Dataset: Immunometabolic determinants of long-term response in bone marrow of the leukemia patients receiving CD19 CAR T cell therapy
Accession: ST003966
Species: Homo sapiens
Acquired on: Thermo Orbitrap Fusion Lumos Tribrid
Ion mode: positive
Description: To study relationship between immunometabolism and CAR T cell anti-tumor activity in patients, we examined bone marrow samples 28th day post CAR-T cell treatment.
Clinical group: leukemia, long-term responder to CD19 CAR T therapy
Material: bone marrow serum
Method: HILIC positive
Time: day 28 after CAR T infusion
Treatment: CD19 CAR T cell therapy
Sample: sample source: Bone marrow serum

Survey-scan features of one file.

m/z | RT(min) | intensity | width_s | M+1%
89.035 | 0.04 | 7.2e5 | 2 | -
114.066 | 0.04 | 5.7e5 | 42 | -
88.051 | 0.04 | 4.6e5 | 2 | -
111.092 | 0.04 | 3.9e5 | 4 | -
101.071 | 0.04 | 3.6e5 | 2 | -
112.087 | 0.04 | 3.2e5 | 2 | -
87.092 | 0.04 | 3.1e5 | 2 | -
116.082 | 0.04 | 3.1e5 | 2 | -
72.081 | 0.04 | 3.1e5 | 2 | -
117.102 | 0.04 | 2.7e5 | 3 | -
98.071 | 0.04 | 2.4e5 | 3 | -
120.081 | 0.04 | 2.4e5 | 6 | -
84.044 | 0.04 | 2.3e5 | 2 | -
115.087 | 0.04 | 2.0e5 | 2 | -
96.044 | 0.04 | 1.7e5 | 5 | -
338.342 | 0.05 | 9.6e5 | 3 | 24
276.196 | 0.05 | 7.7e5 | 3 | -
311.186 | 0.05 | 7.3e5 | 4 | -
555.889 | 0.05 | 7.1e5 | 3 | -
535.884 | 0.05 | 6.3e5 | 3 | 22
255.084 | 0.05 | 5.3e5 | 3 | -
100.076 | 0.05 | 4.9e5 | 4 | -
163.133 | 0.05 | 4.0e5 | 3 | -
214.987 | 0.05 | 3.5e5 | 48 | -
102.091 | 0.05 | 3.0e5 | 7 | -
391.284 | 0.05 | 2.7e5 | 3 | -
198.149 | 0.05 | 2.6e5 | 16 | -
371.315 | 0.05 | 2.5e5 | 5 | -
228.232 | 0.05 | 2.4e5 | 7 | -
327.008 | 0.05 | 2.2e5 | 2 | -
209.117 | 0.05 | 2.1e5 | 9 | -
533.885 | 0.05 | 1.8e5 | 2 | -
161.096 | 0.05 | 1.8e5 | 7 | -
221.117 | 0.05 | 1.8e5 | 3 | -
136.022 | 0.05 | 1.8e5 | 4 | -
250.988 | 0.05 | 1.7e5 | 3 | -
176.107 | 0.05 | 1.7e5 | 19 | -
285.094 | 0.06 | 2.0e6 | 7 | 16
294.134 | 0.06 | 1.7e6 | 56 | -
266.139 | 0.06 | 1.6e6 | 56 | 18
194.118 | 0.06 | 1.3e6 | 54 | -
253.105 | 0.06 | 7.8e5 | 49 | -
271.014 | 0.06 | 6.2e5 | 10 | -
222.113 | 0.06 | 5.2e5 | 15 | -
172.133 | 0.06 | 4.6e5 | 7 | -
148.097 | 0.06 | 4.3e5 | 49 | -
170.118 | 0.06 | 4.0e5 | 6 | -
227.184 | 0.06 | 3.2e5 | 12 | -
301.089 | 0.06 | 3.1e5 | 49 | -
149.060 | 0.06 | 3.1e5 | 4 | -
212.165 | 0.06 | 2.9e5 | 10 | -
267.084 | 0.06 | 2.8e5 | 51 | -
207.124 | 0.06 | 2.7e5 | 55 | -
107.085 | 0.06 | 2.6e5 | 6 | -
178.291 | 0.06 | 2.5e5 | 3 | -
81.070 | 0.06 | 2.4e5 | 7 | -
142.123 | 0.06 | 2.1e5 | 9 | -
578.906 | 0.06 | 2.1e5 | 5 | -
250.178 | 0.06 | 2.0e5 | 8 | -
211.169 | 0.06 | 1.9e5 | 7 | -
280.264 | 0.06 | 1.7e5 | 4 | -
282.279 | 0.06 | 1.7e5 | 5 | -
332.149 | 0.06 | 1.7e5 | 17 | -
83.060 | 0.07 | 1.7e6 | 3 | -
178.288 | 0.07 | 3.8e5 | 5 | -
199.001 | 0.07 | 3.7e5 | 55 | -
283.079 | 0.07 | 3.7e5 | 10 | -
92.037 | 0.07 | 3.1e5 | 7 | -
294.206 | 0.07 | 2.9e5 | 6 | -
163.148 | 0.07 | 2.5e5 | 6 | -
158.154 | 0.07 | 2.0e5 | 6 | -
180.102 | 0.07 | 1.9e5 | 10 | -
264.146 | 0.08 | 4.1e5 | 54 | -
258.206 | 0.08 | 3.6e5 | 55 | -
232.998 | 0.08 | 3.5e5 | 49 | -
291.126 | 0.08 | 1.7e5 | 9 | -
97.040 | 0.09 | 6.6e5 | 51 | -
112.076 | 0.09 | 5.4e5 | 57 | -
106.086 | 0.09 | 2.6e5 | 49 | -
102.128 | 0.10 | 6.5e5 | 7 | -
295.137 | 0.10 | 2.9e5 | 49 | -
242.212 | 0.10 | 2.0e5 | 50 | -
230.175 | 0.10 | 1.6e5 | 10 | -
262.144 | 0.11 | 6.7e5 | 54 | -
123.100 | 0.11 | 4.6e5 | 20 | -
125.071 | 0.11 | 3.9e5 | 58 | -
124.087 | 0.12 | 1.6e6 | 5 | -
104.107 | 0.13 | 5.5e5 | 5 | -
186.994 | 0.13 | 2.6e5 | 9 | -
200.997 | 0.14 | 1.6e5 | 56 | -
86.096 | 0.15 | 5.5e5 | 33 | -
74.096 | 0.16 | 1.5e6 | 5 | -
83.060 | 0.18 | 2.0e6 | 8 | -
124.087 | 0.19 | 1.5e6 | 4 | -
102.128 | 0.20 | 7.2e5 | 9 | -
111.055 | 0.22 | 2.0e5 | 55 | -
178.288 | 0.23 | 3.1e5 | 8 | -
80.131 | 0.25 | 5.4e5 | 14 | -
139.123 | 0.25 | 5.0e5 | 25 | -
81.045 | 0.26 | 5.3e5 | 16 | -
